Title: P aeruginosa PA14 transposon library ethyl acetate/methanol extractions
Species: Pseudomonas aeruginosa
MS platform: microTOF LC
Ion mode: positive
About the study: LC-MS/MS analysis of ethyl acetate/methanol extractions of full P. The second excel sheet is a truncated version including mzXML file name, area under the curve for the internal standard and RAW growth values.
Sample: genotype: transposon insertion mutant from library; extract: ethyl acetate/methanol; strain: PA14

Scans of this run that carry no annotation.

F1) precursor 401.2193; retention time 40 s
302.1371	100
205.0813	19
303.1346	11
199.1372	10
275.0617	9
229.1527	8
185.1273	8
211.1591	7
269.1633	7
287.1367	7
172.0546	7
116.0717	6
155.1042	6
182.0787	6

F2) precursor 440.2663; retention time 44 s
244.1314	100
147.0791	54
230.1157	41
169.1329	19
213.0887	19
185.1623	15
116.0650	14
130.0550	13
326.2068	11
299.1078	11
418.1172	10
185.0555	10
209.0990	10
379.1117	10

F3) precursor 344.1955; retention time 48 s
227.1023	100
201.1243	82
116.0719	74
202.1257	32
102.0546	26
230.1188	24
199.1104	20
103.0550	15
84.0438	14
279.1576	14
298.1003	13
72.0806	12
209.0942	12
225.0835	12

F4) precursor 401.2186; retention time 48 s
302.1356	100
155.0828	39
284.1272	11
99.0953	8
127.0886	8
205.0815	8
170.0424	8
130.0480	8
169.1245	7
70.0663	6
156.0823	6
213.1089	6
258.1009	6
115.0920	5

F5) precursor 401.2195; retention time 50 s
302.1399	100
197.1346	29
70.0683	21
155.0827	20
169.1329	19
148.0581	17
173.0932	16
256.1285	12
90.0608	11
289.1605	11
127.0815	10
144.0833	10
205.0865	10
170.0459	10

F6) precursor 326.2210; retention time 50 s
213.1269	100
98.0638	11
70.0663	10
215.1329	10
86.1012	10
285.0995	9
153.0475	9
179.0812	9
183.1556	8
251.1343	7
116.0755	6
211.1351	4

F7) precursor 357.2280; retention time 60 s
244.1314	100
147.0793	25
130.0511	19
70.0661	17
229.1523	8
87.0617	7
136.0129	6
183.1423	6
211.1866	6
141.1070	6
195.0743	6
210.1135	6
227.1120	6
342.1326	6

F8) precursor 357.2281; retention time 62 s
244.1297	100
147.0790	55
245.1308	38
227.1035	30
130.0496	17
131.0562	16
228.1112	15
84.0785	11
323.0703	10
209.0982	10
116.0714	9
71.0725	9
139.0174	8
185.1523	8

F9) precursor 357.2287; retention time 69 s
244.1323	100
147.0790	47
70.0663	24
227.1078	23
245.1355	14
130.0481	13
167.0833	12
84.0460	11
183.1555	10
116.0718	9
272.1310	6
146.8275	6
229.1490	6
139.0855	5

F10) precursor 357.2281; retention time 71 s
244.1312	100
147.0769	55
130.0515	44
227.1044	21
116.0717	20
70.0662	14
86.0973	11
245.1379	11
98.0637	10
107.0791	9
222.1253	9
101.0717	8
184.1573	8
211.1036	8

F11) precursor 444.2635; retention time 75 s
215.1406	100
230.1159	58
140.0717	40
213.0857	29
231.1154	27
173.1319	15
184.1053	15
138.0574	12
112.0826	11
185.1736	11
236.1013	11
264.1359	11
70.0661	11
152.0395	11

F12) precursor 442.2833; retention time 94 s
230.1176	100
213.0927	33
185.1653	17
86.0976	12
245.1287	9
244.1279	8
70.0693	7
210.0490	6
100.0809	6
329.1830	6
155.1438	6
327.2033	6
330.1899	6
231.1213	5

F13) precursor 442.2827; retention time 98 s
230.1149	100
231.1155	29
244.1248	23
213.0906	18
133.0614	15
70.0675	12
185.1670	11
86.0989	9
214.0871	9
173.1324	8
183.1470	6
169.0997	6
193.1390	6
147.0816	6

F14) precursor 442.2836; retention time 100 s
230.1154	100
244.1276	16
213.0868	15
185.1646	10
231.1197	8
233.0692	7
133.0636	6
86.0962	5
70.0677	5
147.0805	5
167.0833	4
185.0950	4
130.0517	4
214.0930	4

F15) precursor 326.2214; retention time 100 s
213.1244	100
214.1261	26
116.0718	16
70.0663	15
169.1245	15
214.0497	14
86.1012	13
120.0608	12
140.1323	9
322.1899	9
98.0638	9
172.0423	8
284.2820	8
303.0893	8

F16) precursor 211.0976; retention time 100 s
168.0693	100
183.0924	64
196.0667	40
169.0703	21
197.0681	20
184.1143	7
70.0663	6
154.0699	6
194.1080	6
138.1101	6
181.0826	5
110.0677	5
168.1644	5
102.0353	4

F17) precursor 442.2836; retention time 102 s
230.1151	100
244.1290	21
213.0897	20
185.1691	12
231.1174	10
86.0985	10
70.0693	8
72.0809	4
130.0489	3
147.0773	3
232.1241	3

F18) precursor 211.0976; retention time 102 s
168.0710	100
196.0635	34
183.0907	28
169.0743	13
197.0695	7
182.0888	4

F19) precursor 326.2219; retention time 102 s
213.1241	100
214.1242	21
70.0672	17
86.0999	13
112.0758	7
69.0721	7
123.0752	7
127.0883	7
152.0865	6
190.0242	6
98.0635	6
217.1093	6
166.1121	6
183.1512	6

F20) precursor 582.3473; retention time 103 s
215.1406	100
129.1061	91
343.2365	46
240.1293	37
351.1677	35
226.1543	26
216.1383	20
326.2208	17
195.0743	17
126.0557	15
239.1563	15
465.2469	15
84.0863	14
323.1623	14

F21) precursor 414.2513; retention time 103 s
244.1305	100
147.0800	28
213.1252	12
214.1144	11
155.0802	9
211.1111	8
143.1205	8
70.0714	8
178.0670	8
215.1416	8
168.0813	7
85.0515	7
120.0884	7
270.1363	7

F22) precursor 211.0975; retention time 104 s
168.0699	100
196.0637	25
169.0726	16
183.0917	15
184.0975	9
181.0758	5
197.0670	5
156.0818	4
179.0635	4
193.0667	3

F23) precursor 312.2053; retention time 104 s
213.1221	100
70.0667	17
116.0715	14
214.1224	11
169.1302	11
215.1438	10
167.0910	8
168.1060	8
239.1335	8
136.0621	6
130.1094	6
288.1740	6
140.0338	5
290.1792	5

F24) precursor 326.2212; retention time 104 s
213.1245	100
116.0753	15
214.1292	13
70.0674	10
183.1510	10
166.0627	10
131.0781	7
244.1723	7
102.0543	6
86.0978	6
249.1676	5
261.1194	4
167.1240	4
178.0840	4

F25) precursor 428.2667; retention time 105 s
244.1296	100
147.0762	51
130.0513	29
203.1049	21
227.1063	15
215.1415	12
308.1725	12
198.1127	11
248.0922	10
143.1204	10
314.1712	10
276.1616	9
326.1712	9
254.1829	8

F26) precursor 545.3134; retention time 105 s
215.1386	100
230.1133	87
119.0792	36
331.1512	30
203.1017	29
316.1923	28
314.1336	25
245.0798	25
298.1760	24
216.1411	24
489.5233	17
231.1218	16
168.0708	16
227.0694	16

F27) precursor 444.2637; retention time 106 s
244.1308	100
230.1141	37
147.0774	25
130.0511	17
173.1305	14
245.1328	11
213.0904	9
86.0970	7
70.0685	7
197.1280	7
227.1024	6
185.1627	5
201.1258	4
228.1151	3

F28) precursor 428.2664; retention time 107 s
244.1301	100
147.0791	23
245.1325	18
157.1331	16
227.1052	13
217.1190	11
130.0513	9
70.0701	8
185.1306	7
148.0811	6
229.1706	6
314.1809	5
250.1550	5
203.1052	5

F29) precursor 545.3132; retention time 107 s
230.1160	100
215.1392	96
119.0840	32
331.1662	29
316.1806	26
203.1021	24
298.1759	20
171.1165	20
213.0863	19
212.1094	14
216.1458	12
231.1246	11
204.1127	11
314.1441	11

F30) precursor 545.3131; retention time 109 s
215.1403	100
230.1141	46
119.0833	18
316.1897	15
195.0775	11
331.1636	11
213.0860	10
285.1507	9
199.1069	8
231.1181	7
202.1175	7
185.0992	6
296.1198	6
140.0719	6

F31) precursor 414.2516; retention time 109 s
244.1291	100
147.0773	35
213.1268	29
245.1285	19
116.0718	15
130.0490	10
227.1048	8
86.0967	7
70.0646	7
214.1282	7
294.1783	4
158.1113	4
141.0997	4
127.0903	3

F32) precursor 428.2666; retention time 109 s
244.1296	100
147.0763	34
227.1045	20
157.1341	13
314.1720	11
245.1381	8
130.0516	7
173.0175	5
189.0856	5
153.1061	5
197.0979	5
88.0339	5
407.4205	4
155.1150	4

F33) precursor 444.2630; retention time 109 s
244.1310	100
227.1056	41
230.1130	35
147.0802	32
231.1045	24
116.0718	22
245.1272	22
197.1324	20
173.1316	16
229.1272	15
70.0668	14
169.1398	11
215.1420	11
201.1357	10

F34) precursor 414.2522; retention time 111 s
244.1310	100
147.0784	22
213.1218	19
227.1016	12
245.1306	12
143.1219	8
130.0553	8
86.1000	6
148.0794	6
198.1231	4
70.0688	4
214.1225	3

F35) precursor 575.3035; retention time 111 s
217.1325	100
428.2147	73
331.1610	65
245.1285	55
226.1199	35
332.1587	25
216.1002	22
195.1222	19
218.1277	18
120.0831	16
244.1283	16
341.1812	16
323.1857	14
429.2294	14

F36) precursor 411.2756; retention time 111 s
244.1317	100
213.1251	72
147.0790	44
227.1069	13
214.1242	12
70.0704	9
215.1325	8
116.0729	7
171.1543	7
200.0737	6
226.1138	6
342.6757	6
86.0983	6
143.1207	5

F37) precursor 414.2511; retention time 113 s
244.1296	100
213.1260	82
147.0773	39
130.0525	32
86.0971	23
70.0669	22
116.0730	20
245.1320	18
214.1266	18
227.0993	14
171.1473	12
243.1305	10
101.0718	8
228.1057	7

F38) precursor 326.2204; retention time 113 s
213.1243	100
183.1489	20
116.0739	14
190.0334	13
172.0441	13
215.1434	10
146.0281	9
70.0662	9
152.0476	8
214.1279	7
156.0584	7
168.1560	6
119.0502	6
130.0662	6

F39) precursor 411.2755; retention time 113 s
213.1229	100
244.1273	16
171.1537	12
214.1272	10
116.0728	10
70.0662	8
143.1208	5
147.0799	4
199.1373	4
172.1551	4
215.1234	3
352.1205	3
241.1447	3
84.0437	3

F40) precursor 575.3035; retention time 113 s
217.1315	100
428.2149	98
331.1609	56
245.1305	44
226.1178	26
216.1013	21
429.2140	19
246.1370	16
120.0849	15
199.1144	12
227.1149	12
215.1421	11
332.1606	11
126.0587	11

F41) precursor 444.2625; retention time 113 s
244.1304	100
231.0969	28
147.0785	16
173.1308	16
245.1296	12
230.1205	11
232.0985	10
213.1159	8
169.1410	6
86.0988	6
70.0719	6
185.1648	6
187.0839	5
112.0828	5

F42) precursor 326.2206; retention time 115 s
213.1269	100
215.1389	17
70.0683	16
229.1616	11
116.0693	9
214.1315	8
276.1733	8
197.1010	7
211.1503	7
162.1199	6
183.1499	6
172.0968	5
251.1142	5
146.0274	5

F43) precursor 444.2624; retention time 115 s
244.1328	100
173.1293	61
147.0802	26
245.1227	24
227.1104	15
212.1053	14
229.1517	14
231.1012	11
230.1190	10
70.0691	10
201.1225	8
129.1086	7
169.1379	7
174.1353	7

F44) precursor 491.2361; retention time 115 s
229.1586	100
182.0476	48
341.1862	42
244.1323	42
217.1363	31
120.0881	22
70.0675	16
147.0819	15
171.0739	14
245.1338	13
246.0385	11
86.0996	11
153.0633	10
172.0801	9

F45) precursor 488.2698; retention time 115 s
244.1326	100
341.1847	81
229.1557	79
217.1356	71
120.0846	43
147.0796	42
245.1346	34
70.0678	29
215.1419	19
84.0470	18
183.1486	17
176.0470	17
230.1530	15
182.0473	14

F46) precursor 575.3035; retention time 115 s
428.2123	100
217.1277	48
245.1334	40
331.1649	38
429.2173	32
226.1194	23
120.0850	22
187.1088	19
218.1311	15
246.1312	13
234.1101	11
244.1286	11
198.1228	11
313.1566	10

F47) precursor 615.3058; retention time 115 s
247.1141	100
369.1806	17
351.1710	12
209.0918	12
248.1169	11
150.0581	8
240.1325	8
222.1306	7
249.1114	7
129.1045	5
358.1435	5
223.1110	5
181.0963	5
341.1913	5

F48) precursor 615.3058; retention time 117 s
247.1136	100
369.1757	18
248.1143	12
351.1692	10
222.1269	10
129.1042	9
240.1319	9
150.0614	7
181.0971	6
209.0933	5
286.1415	5
370.1819	5
201.1056	5
249.1114	4

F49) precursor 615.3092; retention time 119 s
247.1122	100
229.1551	31
241.0823	25
258.1154	25
386.1638	22
209.0897	22
369.1691	16
129.1040	15
240.1041	14
368.1592	14
248.1204	13
339.2022	13
257.1166	10
245.1401	10

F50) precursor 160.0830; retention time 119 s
117.0615	100
77.0403	41
118.0681	35
115.0578	33
142.0705	21
130.0716	17
119.0781	14
144.0526	12

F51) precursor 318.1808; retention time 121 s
300.1740	100
227.1205	36
181.1004	31
244.1659	27
203.1169	24
84.0816	17
301.1827	16
255.1165	16
217.1279	15
147.1175	14
153.1053	12
70.0663	12
226.1473	12
182.0993	10

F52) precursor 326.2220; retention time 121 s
213.1241	100
116.0709	29
214.1261	28
215.1401	24
229.1552	23
183.1460	23
86.1013	17
70.0698	17
180.1147	6
185.1742	6
236.7633	5
250.1656	4
120.0888	4
197.1230	4

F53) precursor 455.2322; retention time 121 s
215.1396	100
216.1434	19
169.1340	12
213.0856	10
195.0763	9
70.0658	7
223.0756	7
245.1165	6
167.0871	5
84.0454	5
241.0914	4
168.0653	4
182.0962	4
226.1274	4

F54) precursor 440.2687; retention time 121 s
212.1047	100
229.1556	37
167.0851	33
211.1450	32
213.0889	28
327.1711	24
195.0783	23
196.0665	22
184.1111	20
264.1331	18
230.1259	16
309.1469	16
183.1517	15
86.1002	12

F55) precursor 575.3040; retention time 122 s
428.2163	100
217.1340	89
245.1326	76
331.1620	51
215.1391	28
226.1214	27
234.1060	22
429.2187	19
70.0677	19
230.1230	19
198.1266	17
246.1271	15
341.1912	14
120.0852	13

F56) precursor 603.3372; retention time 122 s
244.1309	100
197.1308	24
169.1321	12
261.1237	12
407.1923	11
233.1332	11
147.0815	11
504.2444	8
245.1257	7
360.1946	6
225.1215	6
227.1025	5
136.0785	5
70.0663	4

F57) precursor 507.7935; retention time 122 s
314.1770	100
217.1236	72
346.1520	34
266.1330	30
237.1098	26
363.1844	23
191.0845	22
70.0663	21
195.1194	21
246.1293	21
235.1252	19
245.1104	19
474.2039	18
475.2167	17

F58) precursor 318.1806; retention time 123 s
300.1700	100
244.1685	25
153.1013	19
255.1141	18
227.1215	16
181.0959	16
228.1190	15
130.0695	14
147.1149	12
84.0847	11
120.0832	11
217.1362	10
301.1696	10
226.1544	7

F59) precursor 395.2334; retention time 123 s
110.0745	100
155.0910	89
266.1249	55
217.1167	43
249.1020	33
328.1447	24
120.0833	23
70.0668	22
245.1131	19
176.0806	19
363.1798	16
345.1611	15
244.1662	14
235.1174	13

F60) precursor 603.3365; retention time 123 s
244.1315	100
197.1299	18
245.1336	11
169.1354	11
147.0786	10
407.1925	9
233.1308	7
261.1261	6
360.1960	5
136.0779	5
227.0993	5
504.2421	3
342.1835	3

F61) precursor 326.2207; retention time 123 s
183.1545	100
229.1576	62
213.1237	51
208.1045	41
215.1385	35
322.1834	29
180.1132	28
207.1006	22
129.1115	21
116.0695	19
86.0976	19
184.1575	16
70.0688	15
83.0593	15

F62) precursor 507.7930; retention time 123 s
217.1206	100
314.1735	59
266.1274	46
363.1806	37
474.2079	36
346.1567	23
446.2161	23
110.0729	19
155.0935	18
208.1077	17
296.1623	17
286.1444	15
475.2104	15
318.1561	15

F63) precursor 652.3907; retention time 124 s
314.1721	100
217.1204	42
339.2017	22
315.1743	19
322.1776	14
208.1105	13
321.1908	11
276.1707	10
634.3589	8
226.1214	8
296.1623	7
209.0934	5
211.1466	5
218.1197	5

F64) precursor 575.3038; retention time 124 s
217.1360	100
428.2161	50
245.1286	42
230.1182	38
331.1651	28
120.0835	24
226.1208	22
234.1108	20
243.1355	20
215.1411	19
429.2155	18
198.1243	16
195.1121	15
231.1185	15

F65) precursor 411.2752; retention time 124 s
213.1254	100
171.1514	11
214.1252	10
129.1012	7
70.0680	6
203.1019	6
116.0690	5
169.1328	5
110.0744	5
232.1198	5
233.1260	5
176.0744	4
235.1015	4
149.0447	4

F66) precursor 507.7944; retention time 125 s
217.1205	100
314.1725	69
266.1279	35
363.1796	32
474.2127	29
345.1668	20
191.0839	17
346.1546	17
208.1117	16
155.0937	15
473.2253	15
491.2434	14
235.1213	13
181.1004	13

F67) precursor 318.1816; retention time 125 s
300.1760	100
153.1045	41
227.1196	34
70.0700	32
244.1715	29
181.0933	28
255.1237	22
147.1151	19
245.1657	16
120.0796	16
228.1258	16
123.1179	14
176.0781	12
217.1411	12

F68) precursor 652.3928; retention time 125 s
314.1730	100
217.1203	28
339.2054	18
208.1090	10
322.1778	10
315.1771	9
634.3574	8
635.3542	6
180.1141	5
436.2583	5
321.1925	5
427.2535	5
276.1768	4
211.1473	4

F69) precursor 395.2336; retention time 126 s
155.0941	100
266.1266	92
110.0757	67
217.1194	59
249.0999	49
168.0948	34
70.0673	26
248.1154	25
86.1012	19
199.1048	19
218.1204	19
300.1425	18
126.0560	18
183.1447	17

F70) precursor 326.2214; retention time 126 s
229.1561	100
183.1525	45
213.1280	29
215.1404	27
116.0718	20
276.1692	18
208.1064	18
70.0695	15
184.1555	10
321.1906	9
181.1005	8
101.0718	7
172.0409	7
72.0829	7

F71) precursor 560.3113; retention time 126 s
217.1201	100
231.1009	39
203.1035	26
245.1178	5
218.1260	5
204.1068	5
330.2078	5
232.1019	5
185.0944	4
86.1002	4
102.0597	3

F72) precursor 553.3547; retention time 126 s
244.1307	100
183.1513	18
212.1068	18
211.1451	16
245.1320	13
147.0772	13
227.1039	9
310.2076	9
327.1672	8
229.1574	7
197.1271	6
407.2766	5
70.0663	4
184.1175	3

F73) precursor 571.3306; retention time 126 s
230.1161	100
215.1402	70
217.1300	34
243.1336	28
225.1280	21
211.1408	19
428.2187	17
358.1986	16
245.1401	15
329.1876	15
213.1161	14
331.1657	13
235.0463	12
266.1235	12

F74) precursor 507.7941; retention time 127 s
217.1214	100
314.1718	57
363.1805	37
474.2119	29
110.0754	25
266.1259	24
191.0811	23
345.1659	22
155.0976	21
346.1557	20
491.2356	19
246.1263	13
199.1087	12
328.1820	12

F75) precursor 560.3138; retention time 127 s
217.1212	100
231.1002	39
203.1047	29
218.1240	8
245.1149	6
232.0999	4
86.1000	4
140.0746	4
169.0968	3

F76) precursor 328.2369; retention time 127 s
229.1555	100
215.1412	24
70.0685	15
208.1058	11
230.1571	10
183.1489	8
213.1294	6
231.1644	5
216.1480	5
86.0994	5
169.1349	5
72.0831	4
116.0748	4
322.1820	3

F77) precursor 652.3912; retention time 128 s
314.1723	100
217.1190	32
339.2026	18
322.1780	13
226.1211	12
208.1075	11
315.1742	10
209.0938	9
321.1920	9
634.3549	9
218.1217	8
419.2356	7
296.1609	7
181.0994	7

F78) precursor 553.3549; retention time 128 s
244.1306	100
211.1479	22
147.0768	21
212.1057	15
183.1521	13
245.1373	12
327.1688	9
310.2067	7
201.1237	7
343.1941	7
197.1291	6
227.1088	5
184.1083	4
292.2118	4

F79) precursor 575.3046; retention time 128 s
428.2165	100
217.1357	67
120.0818	35
226.1219	32
331.1617	30
245.1329	28
229.1529	25
314.1319	25
429.2188	17
332.1708	16
470.2296	16
199.0746	15
195.1105	14
241.0757	14

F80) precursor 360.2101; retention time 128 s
229.1593	100
230.1618	19
197.1279	13
237.1039	11
203.1239	9
225.1473	9
181.0913	8
240.1562	8
157.1034	8
264.1366	8
301.1175	8
315.7018	8
159.0909	7
226.1143	7

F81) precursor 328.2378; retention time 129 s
229.1556	100
215.1417	89
70.0666	42
183.1468	19
230.1569	13
208.1069	9
213.1212	8
216.1441	8
72.0812	7
84.0439	7
322.1763	6
84.0848	6
169.1350	6
231.1615	6

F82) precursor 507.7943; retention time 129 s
217.1194	100
314.1735	75
363.1766	41
263.1339	36
191.0846	30
266.1226	29
213.1207	25
315.1667	25
328.1864	24
346.1569	23
345.1730	21
110.0707	21
116.0720	21
235.1158	20

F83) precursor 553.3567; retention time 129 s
244.1319	100
211.1462	17
147.0775	10
245.1344	9
183.1507	8
310.2140	7
227.1058	6
229.1573	5
343.2002	3

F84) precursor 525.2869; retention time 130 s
244.1311	100
147.0774	20
227.1062	10
245.1327	9
226.1244	6
130.0549	4

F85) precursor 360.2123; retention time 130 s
229.1573	100
86.1013	12
70.0689	12
201.1213	11
183.1205	10
247.1229	10
230.1585	9
104.0540	9
108.0842	9
252.1152	9
129.1159	8
156.0666	7
216.1626	7
253.0269	7

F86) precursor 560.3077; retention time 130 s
245.1147	100
217.1191	43
231.0989	40
169.0958	32
197.1330	22
246.1189	21
141.1034	20
229.1561	18
263.1371	16
316.1620	15
233.1120	14
203.1036	14
297.1271	12
180.0293	12

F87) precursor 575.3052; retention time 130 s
428.2154	100
217.1350	57
331.1633	47
226.1232	43
245.1257	37
120.0829	26
429.2208	22
215.1428	21
218.1388	20
323.1795	17
98.0576	16
234.1104	15
244.1381	14
198.1265	14

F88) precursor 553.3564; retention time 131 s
244.1331	100
211.1472	21
147.0795	11
245.1344	9
183.1519	9
310.2154	5
227.1056	4

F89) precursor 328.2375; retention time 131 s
215.1417	100
229.1559	39
169.1357	11
183.1524	9
70.0671	7
216.1410	6
98.0640	5
184.1580	4
230.1567	4
72.0813	4
146.0411	4
276.1759	3

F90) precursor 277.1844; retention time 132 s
183.1510	100
211.1466	47
70.0687	40
169.1334	37
86.0989	23
184.1565	21
227.1030	20
264.2119	19
244.1277	19
130.0503	17
84.0461	16
197.1255	13
98.0616	11
212.1437	11

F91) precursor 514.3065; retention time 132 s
415.2210	100
284.1273	95
197.1310	46
155.0843	35
243.1343	27
416.2251	25
383.1929	22
169.1347	19
397.2127	15
187.0718	14
318.1685	12
256.1335	11
369.2203	10
159.0740	9
